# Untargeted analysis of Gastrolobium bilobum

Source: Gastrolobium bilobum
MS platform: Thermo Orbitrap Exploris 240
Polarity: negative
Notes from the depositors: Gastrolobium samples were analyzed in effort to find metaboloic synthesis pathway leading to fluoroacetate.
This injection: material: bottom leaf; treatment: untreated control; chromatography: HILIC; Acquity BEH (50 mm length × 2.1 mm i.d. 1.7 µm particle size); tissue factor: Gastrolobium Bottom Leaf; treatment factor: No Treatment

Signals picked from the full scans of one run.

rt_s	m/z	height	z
17	356.0111	7.8e4	-
17	213.9167	7.4e4	-
17	242.8990	7.4e4	-
17	366.8572	6.4e4	-
17	189.8537	5.9e4	-
17	245.8949	2.1e5	-
17	188.9331	1.2e5	-
17	291.0471	7.6e4	-
17	349.8672	6.8e4	-
17	164.8361	3.4e5	-
17	377.0701	3.3e5	-
17	141.8681	2.1e5	-
17	336.8588	1.1e5	-
17	213.8833	9.7e4	-
17	299.0541	8.7e4	-
17	576.3021	8.1e4	-
17	165.0226	8.1e4	-
17	210.8673	8.0e4	-
17	363.9731	4.8e4	-
17	82.9541	3.9e5	-
17	185.8657	3.2e5	-
17	197.8898	2.1e5	-
17	394.1255	1.5e5	-
17	559.3118	1.2e5	1
17	84.9512	1.1e5	-
17	167.9317	1.1e5	-
17	386.8414	9.2e4	-
17	206.0591	7.5e4	-
17	284.0751	5.8e4	-
17	340.8370	5.5e4	-
17	158.8467	5.4e4	-
17	216.0877	2.4e5	-
17	129.0194	1.6e5	-
17	233.0780	6.5e4	-
17	271.1664	6.3e4	-
17	93.0079	4.5e5	-
17	100.9335	3.0e5	-
17	288.1563	1.1e5	-
17	339.8383	1.1e5	-
17	235.0571	1.0e5	-
17	258.9158	1.6e5	-
17	170.8709	7.4e4	-
17	194.9243	5.9e4	-
18	329.1245	6.7e4	-
18	175.9812	9.4e4	-
18	71.0138	1.6e5	-
18	199.9813	1.1e5	-
18	233.9364	9.9e4	-
18	237.0769	6.7e4	-
18	119.9470	6.6e4	-
18	180.9730	4.8e4	-
18	116.0070	7.7e4	-
18	173.9262	3.8e5	-
18	182.8967	4.9e4	-
18	394.0562	1.6e5	-
18	256.0409	7.1e4	-
19	289.1042	4.5e5	1
19	101.9338	1.6e5	-
19	299.9191	9.6e4	-
19	226.1085	5.7e4	-
19	136.8917	5.5e4	-
19	177.9031	5.1e4	-
19	262.0852	9.3e4	-
19	340.1013	8.2e4	-
19	98.9392	7.3e4	-
19	272.1141	6.3e4	-
19	102.9319	5.0e4	-
19	452.2140	9.2e4	-
19	247.9600	5.6e4	-
19	101.9414	5.1e4	-
19	134.8946	1.5e5	-
19	188.1009	9.9e4	-
19	99.9258	7.7e4	-
19	118.9242	7.5e4	-
19	287.0227	5.3e4	-
19	219.0510	4.5e5	-
19	184.0615	1.8e5	1
19	171.9469	8.2e4	-
19	343.2127	4.8e4	-
19	187.9418	5.3e5	-
19	236.0412	2.2e5	-
19	209.0222	2.1e5	1
19	145.9236	1.8e5	-
19	287.0383	8.9e4	-
19	232.9313	5.5e5	-
19	194.9058	1.6e5	-
19	68.9957	1.6e5	-
19	254.0519	1.0e5	-
19	115.9207	9.2e4	-
19	142.9290	7.5e4	-
19	207.0510	7.1e4	-
19	250.0430	5.9e4	-
20	129.9364	1.8e5	-
20	237.0616	1.3e5	-
20	227.0328	1.3e5	-
20	213.8793	1.0e5	-
20	382.1355	8.9e4	-
20	305.0491	6.1e4	-
20	293.1762	6.1e4	-
20	171.0121	5.7e4	-
20	315.8335	4.8e4	-
20	289.0718	4.2e5	1
20	229.9372	2.8e5	-
20	233.9296	1.5e5	-
20	191.0561	7.3e4	-
20	273.8912	7.2e4	-
20	188.9418	6.7e4	-
20	236.9528	6.4e4	-
20	419.2288	6.0e4	-
20	174.0853	5.7e4	-
20	187.0248	4.9e4	-
20	282.0468	4.8e4	-
20	137.0357	1.1e5	-
20	247.0072	1.1e5	-
20	361.0887	8.1e4	-
20	87.0087	7.5e4	-
20	339.1999	7.4e4	-
20	208.9859	6.0e4	-
20	196.0099	5.3e4	-
20	258.9915	5.0e4	-
20	299.0903	2.7e5	1
20	352.0675	1.9e5	1
20	325.0486	7.9e4	-
20	57.9757	6.0e4	-
20	249.9422	5.3e4	-
20	226.9785	5.2e4	-
20	352.1589	4.7e4	-
20	228.9941	4.7e5	-
20	199.9781	5.7e4	-
20	377.1066	2.1e5	1
20	335.0774	1.8e5	-
20	325.1843	1.5e5	-
20	68.0016	1.0e5	-
20	335.8910	6.8e4	-
20	390.8705	5.6e4	-
20	181.0142	1.3e5	-
21	311.1687	2.0e5	1
21	117.0557	1.2e5	-
21	173.0819	4.6e5	-
21	245.0964	9.4e4	-
21	164.0354	6.0e4	-
21	389.1242	8.4e4	-
21	97.0659	5.8e4	-
21	447.0934	4.9e5	-
21	415.1975	3.6e5	1
21	157.0506	3.3e5	-
21	362.0730	1.4e5	1
21	297.1530	1.2e5	-
21	268.0310	1.1e5	-
21	299.0774	7.8e4	-
21	432.1871	4.7e5	1
21	510.0888	1.7e5	-
21	197.9632	1.5e5	-
21	319.0283	1.1e5	-
21	314.0130	1.1e5	-
21	173.0092	6.8e4	-
21	137.0245	5.0e4	-
21	89.0244	2.8e5	-
21	405.1686	8.7e4	-
21	483.1848	7.3e4	-
21	196.9104	7.1e4	-
22	167.0543	5.4e4	-
22	424.1361	2.1e5	1
22	475.1353	6.5e4	-
22	143.0350	5.1e4	-
22	502.1567	1.4e5	1
22	230.0282	5.3e4	-
22	132.8678	2.6e5	-
22	439.1610	1.3e5	1
22	401.2406	1.2e5	-
22	421.1642	3.0e5	1
22	71.0138	1.8e5	-
22	346.0780	1.2e5	-
22	136.8630	1.0e5	-
22	532.1672	7.1e4	-
22	501.1971	6.3e4	-
22	361.1408	5.7e4	-
22	326.9034	5.4e4	-
23	407.1840	2.2e5	1
23	485.2005	2.0e5	1
23	469.1712	1.1e5	-
23	329.0879	9.2e4	-
23	101.0608	7.3e4	-
23	531.2447	7.1e4	-
23	549.1772	4.7e4	-
23	499.1798	3.1e5	1
23	193.0354	1.6e5	-
23	129.9758	1.2e5	-
23	180.8997	1.2e5	-
23	183.0064	5.9e4	-
23	166.0510	4.0e5	-
23	147.0299	6.6e4	-
23	82.9541	6.4e4	-
23	261.0227	1.3e5	-
23	311.0197	4.7e4	-
23	134.8652	2.0e5	-
23	471.1483	1.1e5	-
23	227.0579	6.2e4	-
23	379.1610	5.1e4	-
23	93.0079	4.0e5	-
23	403.1611	3.6e5	1
23	210.0255	1.2e5	-
23	141.8681	8.6e4	-
23	324.0938	6.8e4	-
24	346.1144	2.0e5	1
24	393.1323	1.1e5	1
24	363.1048	8.2e4	-
24	182.0459	6.4e4	-
24	185.8656	1.1e5	-
24	307.1035	9.7e4	-
24	167.8367	8.3e4	-
24	289.1041	6.0e4	-
24	199.9813	5.9e4	-
24	191.8551	2.1e5	-
24	488.1773	7.1e4	-
24	355.0753	8.9e4	-
24	169.8340	8.4e4	-
24	275.9061	7.4e4	-
24	277.0594	6.5e4	-
24	363.1198	3.6e5	-
24	377.1818	1.2e5	1
24	319.1663	1.0e5	-
24	249.1530	8.2e4	-
24	241.0831	5.9e4	-
24	171.0663	5.9e4	-
24	265.8773	4.8e4	-
24	287.0885	3.2e5	1
24	213.8834	2.1e5	-
24	196.8533	8.6e4	-
24	366.8573	7.2e4	-
24	170.8842	6.0e4	-
24	153.8686	6.0e4	-
24	224.9088	5.2e5	-
24	255.8222	5.1e5	-
24	257.8192	5.0e5	-
24	212.8848	3.8e5	-
24	197.8080	2.4e5	-
24	259.8161	2.1e5	-
24	163.0401	2.0e5	-
24	292.8962	1.6e5	-
24	297.8693	1.3e5	-
24	299.8663	1.3e5	-
24	194.8557	1.1e5	-
24	199.8051	9.6e4	-
24	207.0662	9.3e4	-
24	383.8473	7.0e4	-
24	180.9189	5.4e4	-
24	301.8632	5.2e4	-
25	186.8976	3.0e5	-
25	382.1620	2.1e5	1
25	168.8871	1.8e5	-
25	188.8948	1.1e5	-
25	229.9009	8.7e4	-
25	197.8523	8.3e4	-
25	168.0414	3.5e5	-
25	231.0372	3.2e5	-
25	284.8381	1.5e5	-
25	326.0729	7.4e4	-
25	224.8271	2.0e5	-
25	208.0323	1.5e5	-
25	316.9096	1.1e5	-
25	187.0612	7.9e4	-
25	249.8489	3.7e5	-
25	164.9380	9.2e4	-
25	226.8242	6.8e4	-
25	410.1669	6.5e4	-
25	250.0566	5.1e4	-
25	247.9175	2.6e5	-
25	278.8650	1.4e5	-
25	204.9320	1.1e5	-
25	202.9289	8.1e4	-
25	174.0407	6.8e4	-
25	231.9430	5.2e5	-
25	282.9023	2.5e5	-
25	438.2346	1.6e5	-
25	365.8493	9.5e4	-
25	260.8975	8.2e4	-
25	246.8645	7.7e4	-
25	121.0295	7.5e4	-
26	276.8679	3.7e5	-
26	258.9017	9.3e4	-
26	242.9064	7.8e4	-
26	344.9525	5.2e4	-
26	63.9926	2.6e5	-
26	259.8777	2.3e5	-
26	169.0215	1.7e5	-
26	227.0547	1.3e5	-
26	159.9192	9.7e4	-
26	232.8586	9.6e4	-
26	364.1233	9.3e4	-
26	237.0363	8.1e4	-
26	60.4751	7.5e4	-
26	299.8921	6.9e4	-
26	283.9887	6.7e4	-
26	303.0833	6.5e4	-
26	161.0819	5.5e4	-
26	249.8919	3.4e5	-
26	246.8951	2.9e5	-
26	286.8968	2.6e5	-
26	273.8835	2.4e5	-
26	303.8869	2.1e5	-
26	50.0224	2.0e5	-
26	194.9058	1.9e5	-
26	103.9207	1.3e5	-
26	201.9061	9.5e4	-
26	236.9528	5.8e4	-
26	343.9225	5.1e4	-
26	149.9136	2.4e5	-
26	405.0373	1.3e5	-
26	290.9084	1.0e5	-
26	188.9041	9.0e4	-
26	234.8556	7.0e4	-
26	173.1182	6.8e4	-
26	333.8988	6.0e4	-
26	119.9076	4.9e4	-
26	261.8746	1.2e5	-
26	243.8864	1.1e5	-
26	226.8696	8.8e4	-
26	206.9101	8.7e4	-
26	378.1408	8.5e4	-
26	311.8570	2.5e5	-
26	249.9222	1.9e5	-
26	159.8869	1.5e5	-
26	233.8787	1.1e5	-
26	290.0703	1.0e5	-
26	216.8833	6.8e4	-
27	251.8458	2.3e5	-
27	62.9854	1.6e5	-
27	332.8953	1.6e5	-
27	186.9058	1.4e5	-
27	382.1355	1.0e5	-
27	200.0201	9.0e4	-
27	163.9288	7.1e4	-
27	425.1351	5.6e4	-
27	389.0637	1.7e5	-
27	269.9065	1.0e5	-
27	197.9065	7.9e4	-
27	408.1510	7.3e4	-
27	171.0662	6.1e4	-
27	66.0098	9.5e4	-
27	60.4751	7.3e4	-
27	304.0869	4.0e5	-
27	153.8686	8.1e4	-
27	191.0198	6.8e4	-
27	263.0158	3.3e5	-
27	379.1611	1.6e5	-
27	237.8864	1.2e5	-
27	319.8889	1.1e5	-
27	294.0469	9.6e4	-
27	163.9120	7.1e4	-
27	377.1815	6.3e4	-
27	177.9085	6.1e4	-
27	103.9209	1.2e5	-
27	252.9162	7.7e4	-
27	220.9270	7.4e4	-
27	180.9189	7.1e4	-
27	224.8712	1.5e5	-
27	247.8992	1.5e5	-
27	337.8787	1.3e5	-
27	92.0097	5.0e4	-
28	223.8723	4.3e5	-
28	352.9923	9.9e4	-
28	310.8599	8.0e4	-
28	288.9113	2.7e5	-
28	326.1096	1.6e5	-
28	222.8741	1.4e5	-
28	193.9108	1.2e5	-
28	226.9092	2.2e5	-
28	196.8532	6.7e4	-
28	481.2480	6.5e4	-
28	316.7393	5.7e4	-
28	168.9893	5.7e4	-
28	403.1607	4.8e4	-
28	385.8480	1.6e5	-
28	187.0611	8.1e4	-
28	194.8559	5.9e4	-
28	182.9194	5.2e4	-
28	211.9212	8.2e4	-
28	231.9241	5.9e4	-
28	165.8945	5.3e4	-
28	163.8974	1.3e5	-
28	202.9289	7.4e4	-
28	241.8735	5.9e4	-
28	387.8436	4.9e4	-
29	115.9208	1.2e5	-
29	241.8780	1.2e5	-
29	299.8923	1.0e5	-
29	184.0324	8.6e4	-
29	102.9488	5.8e4	-
29	392.1564	2.3e5	1
29	382.8397	1.6e5	-
29	278.0681	1.3e5	-
29	246.9274	1.2e5	-
29	334.8838	1.1e5	-
29	209.9490	1.0e5	-
29	148.9702	9.9e4	-
29	375.1662	1.5e5	-
29	243.8828	1.4e5	-
29	228.9047	1.0e5	-
29	480.2449	1.9e5	-
